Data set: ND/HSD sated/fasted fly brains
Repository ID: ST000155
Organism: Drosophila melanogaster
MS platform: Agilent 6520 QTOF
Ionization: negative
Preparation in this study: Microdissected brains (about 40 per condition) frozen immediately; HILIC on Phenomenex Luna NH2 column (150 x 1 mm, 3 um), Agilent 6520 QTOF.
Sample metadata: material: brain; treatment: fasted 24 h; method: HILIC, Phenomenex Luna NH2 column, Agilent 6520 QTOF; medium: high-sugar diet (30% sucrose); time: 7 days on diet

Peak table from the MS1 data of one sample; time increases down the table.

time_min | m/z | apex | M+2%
31.10 | 285.047 | 1.1e3 | -
31.10 | 413.825 | 8.9e2 | -
31.10 | 354.854 | 8.0e2 | -
31.10 | 580.816 | 7.5e2 | -
31.14 | 177.041 | 1.3e3 | -
31.14 | 260.918 | 8.7e2 | -
31.14 | 174.058 | 6.4e2 | -
31.15 | 413.874 | 9.3e2 | -
31.17 | 330.914 | 9.1e2 | -
31.17 | 120.040 | 7.3e2 | -
31.17 | 439.880 | 6.6e2 | -
31.19 | 253.018 | 7.7e2 | -
31.20 | 233.048 | 8.7e2 | -
31.20 | 358.879 | 7.8e2 | -
31.22 | 193.056 | 1.1e3 | -
31.22 | 227.201 | 1.0e3 | -
31.22 | 233.043 | 9.3e2 | -
31.22 | 724.485 | 7.4e2 | -
31.24 | 520.845 | 9.7e2 | -
31.24 | 176.933 | 6.8e2 | -
31.25 | 380.903 | 1.1e3 | -
31.25 | 265.147 | 7.8e2 | -
31.29 | 196.908 | 7.3e2 | -
31.29 | 254.905 | 7.1e2 | -
31.30 | 165.020 | 8.8e2 | -
31.30 | 434.968 | 7.1e2 | -
31.32 | 536.807 | 1.5e3 | -
31.34 | 710.967 | 7.8e2 | -
31.35 | 214.912 | 9.2e2 | -
31.35 | 129.092 | 6.6e2 | -
31.37 | 294.887 | 1.1e3 | -
31.37 | 176.929 | 9.6e2 | -
31.40 | 120.038 | 7.7e2 | -
31.40 | 399.862 | 7.3e2 | -
31.44 | 260.921 | 8.2e2 | -
31.45 | 247.051 | 9.2e2 | -
31.47 | 283.266 | 1.2e3 | -
31.50 | 457.831 | 1.5e3 | -
31.50 | 150.935 | 1.4e3 | -
31.50 | 311.905 | 8.4e2 | -
31.54 | 168.963 | 6.9e2 | -
31.54 | 537.806 | 6.4e2 | -
31.55 | 270.881 | 1.8e3 | -
31.57 | 364.891 | 9.2e2 | -
31.57 | 287.912 | 8.2e2 | -
31.59 | 196.903 | 9.3e2 | -
31.59 | 415.869 | 6.7e2 | -
31.59 | 174.058 | 6.6e2 | -
31.62 | 517.849 | 9.9e2 | -
31.62 | 417.072 | 8.6e2 | -
31.62 | 314.900 | 8.5e2 | -
31.62 | 212.916 | 7.1e2 | -
31.64 | 253.020 | 7.5e2 | -
31.65 | 724.489 | 6.4e2 | -
31.67 | 415.875 | 8.7e2 | -
31.69 | 165.019 | 8.3e2 | -
31.72 | 253.020 | 9.1e2 | -
31.72 | 235.184 | 8.8e2 | -
31.72 | 354.856 | 7.1e2 | -
31.74 | 98.953 | 8.5e2 | -
31.75 | 209.067 | 9.8e2 | -
31.75 | 173.076 | 6.4e2 | -
31.79 | 209.933 | 6.6e2 | -
31.80 | 193.054 | 1.0e3 | -
31.80 | 533.811 | 9.5e2 | -
31.80 | 235.180 | 8.2e2 | -
31.82 | 208.070 | 1.8e3 | -
31.84 | 312.905 | 1.6e3 | -
31.84 | 536.803 | 1.3e3 | -
31.84 | 265.151 | 7.8e2 | -
31.89 | 435.084 | 1.5e3 | -
31.90 | 380.905 | 9.5e2 | -
31.92 | 186.973 | 1.2e3 | -
31.92 | 247.049 | 1.1e3 | -
31.92 | 724.492 | 7.7e2 | -
31.92 | 417.076 | 7.5e2 | -
31.94 | 354.854 | 7.8e2 | -
31.94 | 196.902 | 7.6e2 | -
31.95 | 114.926 | 9.8e2 | -
31.97 | 260.920 | 7.6e2 | -
32.00 | 285.047 | 1.4e3 | -
32.00 | 455.832 | 8.2e2 | -
32.04 | 196.906 | 7.6e2 | -
32.05 | 536.806 | 1.2e3 | -
32.07 | 156.946 | 1.9e3 | -
32.07 | 214.912 | 1.1e3 | -
32.07 | 294.889 | 1.0e3 | -
32.07 | 311.904 | 6.9e2 | -
32.09 | 656.792 | 7.2e2 | -
32.10 | 233.046 | 1.2e3 | -
32.10 | 364.893 | 8.5e2 | -
32.12 | 415.871 | 9.0e2 | -
32.12 | 212.912 | 6.9e2 | -
32.12 | 173.078 | 6.4e2 | -
32.14 | 247.051 | 1.1e3 | -
32.14 | 265.146 | 6.7e2 | -
32.14 | 165.021 | 6.3e2 | -
32.15 | 293.888 | 9.2e2 | -
32.15 | 129.091 | 6.6e2 | -
32.17 | 533.814 | 7.5e2 | -
32.19 | 259.921 | 9.8e2 | -
32.19 | 710.973 | 7.1e2 | -
32.20 | 312.906 | 1.7e3 | -
32.20 | 254.906 | 7.4e2 | -
32.24 | 120.037 | 9.1e2 | -
32.24 | 358.878 | 9.0e2 | -
32.24 | 312.982 | 7.8e2 | -
32.25 | 1015.978 | 1.4e3 | -
32.25 | 984.001 | 9.8e2 | -
32.25 | 137.938 | 6.9e2 | -
32.27 | 212.074 | 7.3e2 | -
32.29 | 455.838 | 6.5e2 | -
32.30 | 283.264 | 1.5e3 | -
32.30 | 807.991 | 6.9e2 | -
32.30 | 205.160 | 6.9e2 | -
32.34 | 314.902 | 6.7e2 | -
32.35 | 517.850 | 1.1e3 | -
32.35 | 413.865 | 6.9e2 | -
32.35 | 141.016 | 6.9e2 | -
32.37 | 257.925 | 1.5e3 | -
32.37 | 233.043 | 1.1e3 | -
32.40 | 605.998 | 7.0e2 | -
32.42 | 253.022 | 6.9e2 | -
32.44 | 168.963 | 6.3e2 | -
32.45 | 430.833 | 8.7e2 | -
32.47 | 275.108 | 6.5e2 | -
32.49 | 455.834 | 8.3e2 | -
32.49 | 265.148 | 7.5e2 | -
32.50 | 143.107 | 1.6e3 | -
32.50 | 356.994 | 1.2e3 | -
32.50 | 706.995 | 7.6e2 | -
32.52 | 176.929 | 7.9e2 | -
32.52 | 212.915 | 7.2e2 | -
32.54 | 116.963 | 1.8e3 | -
32.54 | 234.922 | 1.6e3 | -
32.55 | 723.480 | 1.2e3 | -
32.55 | 199.171 | 8.0e2 | -
32.57 | 186.974 | 1.2e3 | -
32.57 | 120.039 | 1.1e3 | -
32.57 | 364.889 | 8.7e2 | -
32.57 | 533.809 | 8.5e2 | -
32.59 | 247.048 | 1.0e3 | -
32.60 | 138.940 | 7.7e2 | -
32.60 | 413.877 | 6.6e2 | -
32.62 | 227.203 | 1.0e3 | -
32.62 | 330.916 | 7.7e2 | -
32.62 | 399.862 | 6.8e2 | -
32.64 | 156.946 | 1.6e3 | -
32.65 | 330.979 | 6.4e2 | -
32.69 | 121.030 | 1.0e3 | -
32.69 | 193.053 | 9.7e2 | -
32.69 | 137.935 | 8.6e2 | -
32.70 | 233.044 | 1.2e3 | -
32.70 | 150.935 | 1.1e3 | -
32.70 | 209.935 | 7.5e2 | -
32.72 | 536.809 | 8.3e2 | -
32.72 | 177.043 | 6.8e2 | -
32.74 | 152.931 | 9.9e2 | -
32.74 | 358.879 | 9.1e2 | -
32.74 | 254.907 | 7.6e2 | -
32.74 | 314.903 | 7.2e2 | -
32.75 | 283.263 | 1.5e3 | -
32.75 | 458.829 | 1.1e3 | -
32.75 | 415.873 | 1.1e3 | -
32.75 | 312.983 | 6.7e2 | -
32.75 | 196.903 | 6.4e2 | -
32.77 | 177.040 | 1.2e3 | -
32.77 | 314.899 | 6.6e2 | -
32.79 | 176.928 | 7.1e2 | -
32.79 | 1034.992 | 6.8e2 | -
32.80 | 227.200 | 8.5e2 | -
32.87 | 691.975 | 1.3e3 | -
32.89 | 272.879 | 7.7e2 | -
32.90 | 165.018 | 8.2e2 | -
32.92 | 287.910 | 7.5e2 | -
32.94 | 533.813 | 6.5e2 | -
32.95 | 283.267 | 1.3e3 | -
32.97 | 260.917 | 8.5e2 | -
32.99 | 380.903 | 9.0e2 | -
32.99 | 152.934 | 7.0e2 | -
33.02 | 552.818 | 1.1e3 | -
33.02 | 358.882 | 7.7e2 | -
33.02 | 209.069 | 7.2e2 | -
33.04 | 176.934 | 6.5e2 | -
33.07 | 152.931 | 6.9e2 | -
33.07 | 195.031 | 6.6e2 | -
33.10 | 435.084 | 1.3e3 | -
33.10 | 274.881 | 1.2e3 | -
33.14 | 196.903 | 7.1e2 | -
33.15 | 150.936 | 1.1e3 | -
33.15 | 439.874 | 7.1e2 | -
33.17 | 156.947 | 1.7e3 | -
33.17 | 120.039 | 9.4e2 | -
33.17 | 358.880 | 8.4e2 | -
33.17 | 330.914 | 6.6e2 | -
33.19 | 374.854 | 7.9e2 | -
33.19 | 265.147 | 7.9e2 | -
33.19 | 594.779 | 7.4e2 | -
33.19 | 137.937 | 7.2e2 | -
33.19 | 416.873 | 6.9e2 | -
33.20 | 294.892 | 8.0e2 | -
33.22 | 318.885 | 1.2e3 | -
33.24 | 275.108 | 6.5e2 | -
33.27 | 253.020 | 1.0e3 | -
33.27 | 186.972 | 9.5e2 | -
33.29 | 434.972 | 7.0e2 | -
33.30 | 710.974 | 8.1e2 | -
33.32 | 209.066 | 7.3e2 | -
33.35 | 233.045 | 1.2e3 | -
33.35 | 477.836 | 6.9e2 | -
33.37 | 285.099 | 1.7e3 | -
33.37 | 500.837 | 9.2e2 | -
33.39 | 314.904 | 6.6e2 | -
33.40 | 314.898 | 8.1e2 | -
33.42 | 212.914 | 8.9e2 | -
33.42 | 311.907 | 8.3e2 | -
33.44 | 723.981 | 1.1e3 | -
33.44 | 380.906 | 8.0e2 | -
33.44 | 260.918 | 7.3e2 | -
33.45 | 356.995 | 1.2e3 | -
33.47 | 518.848 | 1.3e3 | -
33.47 | 209.068 | 8.5e2 | -
33.49 | 312.906 | 1.6e3 | -
33.49 | 227.201 | 9.5e2 | -
33.50 | 283.264 | 1.5e3 | -
33.52 | 536.806 | 9.1e2 | -
33.54 | 457.833 | 1.1e3 | -
33.54 | 439.875 | 6.5e2 | -
33.55 | 194.940 | 1.3e3 | -
33.55 | 287.912 | 8.1e2 | -
33.55 | 141.015 | 6.7e2 | -
33.57 | 414.872 | 2.0e3 | -
33.57 | 134.973 | 6.4e2 | -
33.59 | 199.171 | 8.4e2 | -
33.60 | 259.921 | 9.7e2 | -
33.64 | 193.054 | 1.3e3 | -
33.67 | 208.070 | 2.0e3 | -
33.67 | 150.936 | 1.2e3 | -
33.67 | 247.048 | 1.1e3 | -
33.67 | 294.889 | 8.0e2 | -
33.69 | 358.878 | 8.6e2 | -
33.69 | 434.973 | 6.6e2 | -
33.70 | 534.808 | 2.2e3 | -
33.72 | 457.832 | 9.9e2 | -
33.72 | 227.200 | 7.6e2 | -
33.72 | 354.853 | 6.8e2 | -
33.74 | 135.971 | 7.2e2 | -
33.75 | 352.854 | 1.2e3 | -
33.75 | 440.870 | 1.1e3 | -
33.75 | 318.888 | 9.8e2 | -
33.75 | 727.995 | 6.8e2 | -
33.77 | 364.891 | 7.6e2 | -
33.80 | 356.994 | 8.8e2 | -
33.80 | 152.930 | 7.9e2 | -
33.80 | 380.902 | 7.2e2 | -
33.82 | 208.068 | 1.9e3 | -
33.82 | 1015.984 | 1.6e3 | -
33.82 | 1030.011 | 1.4e3 | -
33.82 | 958.972 | 1.2e3 | -
33.82 | 233.043 | 1.0e3 | -
33.82 | 1042.041 | 9.6e2 | -
33.85 | 235.181 | 1.1e3 | -
33.85 | 253.021 | 8.4e2 | -
33.85 | 455.835 | 6.7e2 | -
33.87 | 710.469 | 8.6e2 | -
33.89 | 150.934 | 9.2e2 | -
33.89 | 138.937 | 7.5e2 | -
33.89 | 196.906 | 6.3e2 | -
33.94 | 177.041 | 1.2e3 | -
33.94 | 247.050 | 1.2e3 | -
33.94 | 517.851 | 8.1e2 | -
33.94 | 1031.979 | 6.4e2 | -
33.95 | 723.482 | 7.7e2 | -
33.95 | 458.825 | 6.5e2 | -
33.97 | 330.918 | 7.4e2 | -
33.97 | 129.093 | 7.1e2 | -
33.99 | 199.170 | 7.7e2 | -
34.00 | 430.834 | 7.7e2 | -
34.04 | 194.939 | 1.5e3 | -
34.04 | 233.047 | 1.1e3 | -
34.04 | 287.912 | 6.8e2 | -
34.05 | 186.976 | 8.5e2 | -
34.05 | 416.870 | 6.4e2 | -
34.09 | 208.070 | 1.7e3 | -
34.12 | 193.054 | 1.0e3 | -
34.14 | 314.905 | 7.6e2 | -
34.17 | 156.946 | 1.6e3 | -
34.17 | 285.047 | 1.5e3 | -
34.17 | 257.924 | 1.0e3 | -
34.17 | 186.973 | 9.8e2 | -
34.19 | 120.039 | 9.6e2 | -
34.19 | 152.933 | 8.3e2 | -
34.19 | 253.017 | 6.5e2 | -
34.24 | 398.863 | 1.7e3 | -
34.25 | 209.065 | 8.0e2 | -
34.25 | 129.092 | 6.8e2 | -
34.27 | 98.952 | 9.7e2 | -
34.27 | 500.840 | 7.2e2 | -
34.27 | 205.161 | 7.2e2 | -
34.30 | 283.264 | 1.6e3 | -
34.34 | 458.828 | 7.7e2 | -
34.37 | 417.074 | 7.7e2 | -
34.40 | 247.052 | 1.1e3 | -
34.40 | 294.888 | 8.2e2 | -
34.40 | 115.079 | 7.3e2 | -
34.47 | 380.904 | 7.9e2 | -
34.49 | 270.881 | 1.6e3 | -
34.54 | 473.844 | 1.4e3 | -
34.55 | 314.900 | 8.6e2 | -
34.57 | 285.100 | 1.6e3 | -
34.57 | 234.921 | 1.3e3 | -
34.59 | 227.202 | 9.3e2 | -
34.59 | 364.888 | 7.8e2 | -
34.60 | 318.888 | 9.9e2 | -
34.60 | 330.917 | 8.0e2 | -
34.62 | 212.914 | 7.9e2 | -
34.62 | 141.016 | 7.0e2 | -
34.64 | 358.882 | 9.3e2 | -
34.67 | 338.896 | 1.7e3 | -
34.67 | 257.925 | 8.6e2 | -
34.67 | 552.825 | 6.6e2 | -
34.69 | 257.922 | 8.2e2 | -
34.70 | 214.913 | 7.9e2 | -
34.70 | 152.932 | 7.4e2 | -
34.72 | 176.043 | 2.1e3 | -
34.72 | 435.085 | 1.3e3 | -
34.72 | 212.074 | 7.1e2 | -
34.74 | 417.077 | 7.1e2 | -
34.77 | 476.840 | 1.7e3 | -
34.79 | 518.848 | 9.4e2 | -
34.79 | 287.908 | 7.4e2 | -
34.80 | 358.878 | 9.4e2 | -
34.84 | 259.923 | 7.4e2 | -
34.85 | 150.938 | 1.1e3 | -
34.85 | 134.973 | 8.4e2 | -
34.85 | 209.068 | 7.8e2 | -
34.85 | 254.905 | 7.1e2 | -
34.85 | 440.870 | 7.0e2 | -
34.89 | 456.829 | 1.9e3 | -
34.90 | 199.171 | 8.4e2 | -
34.92 | 370.868 | 1.0e3 | -
34.94 | 193.054 | 1.4e3 | -
34.97 | 285.046 | 1.2e3 | -
34.97 | 235.181 | 8.6e2 | -
34.97 | 434.976 | 6.7e2 | -
35.00 | 186.974 | 9.4e2 | -
35.02 | 174.955 | 2.2e3 | -
35.02 | 287.912 | 8.8e2 | -
35.02 | 417.073 | 7.7e2 | -
35.02 | 380.904 | 7.2e2 | -
35.04 | 247.048 | 1.1e3 | -
35.04 | 227.200 | 7.6e2 | -
35.05 | 150.936 | 1.0e3 | -
35.05 | 253.019 | 9.4e2 | -
35.05 | 356.997 | 7.1e2 | -
35.14 | 288.909 | 2.0e3 | -
35.15 | 414.876 | 1.2e3 | -
35.15 | 196.902 | 8.3e2 | -
35.17 | 710.474 | 6.4e2 | -
35.19 | 458.830 | 7.1e2 | -
35.22 | 214.913 | 9.0e2 | -
35.24 | 294.886 | 8.1e2 | -
35.25 | 473.848 | 9.9e2 | -
35.25 | 435.086 | 7.3e2 | -
35.27 | 194.939 | 1.8e3 | -
35.29 | 233.044 | 1.1e3 | -
35.29 | 253.023 | 7.5e2 | -
35.30 | 234.922 | 1.3e3 | -
35.30 | 212.916 | 8.9e2 | -
35.30 | 356.995 | 7.0e2 | -
35.32 | 257.925 | 1.1e3 | -
35.32 | 285.047 | 9.5e2 | -
35.32 | 177.043 | 7.3e2 | -
35.34 | 958.973 | 1.9e3 | -
35.34 | 1030.013 | 1.9e3 | -
35.34 | 150.934 | 1.2e3 | -
35.34 | 1034.990 | 9.2e2 | -
35.34 | 605.994 | 9.1e2 | -
35.34 | 1010.020 | 9.1e2 | -
35.34 | 855.978 | 8.4e2 | -
35.34 | 969.001 | 7.9e2 | -
35.34 | 259.923 | 7.4e2 | -
35.34 | 727.986 | 7.2e2 | -
35.35 | 260.920 | 8.0e2 | -
35.35 | 209.070 | 7.5e2 | -
35.37 | 227.203 | 7.9e2 | -
35.40 | 212.912 | 8.0e2 | -
35.44 | 356.991 | 6.4e2 | -
35.45 | 234.925 | 1.2e3 | -
35.45 | 120.040 | 8.5e2 | -
35.45 | 214.909 | 6.7e2 | -
35.47 | 233.046 | 1.1e3 | -
35.47 | 380.905 | 8.2e2 | -
35.47 | 199.168 | 7.1e2 | -
35.49 | 247.048 | 1.2e3 | -
35.49 | 177.040 | 1.2e3 | -
35.49 | 212.075 | 6.4e2 | -
35.50 | 691.976 | 1.0e3 | -
35.50 | 150.937 | 9.2e2 | -
35.52 | 156.948 | 1.4e3 | -
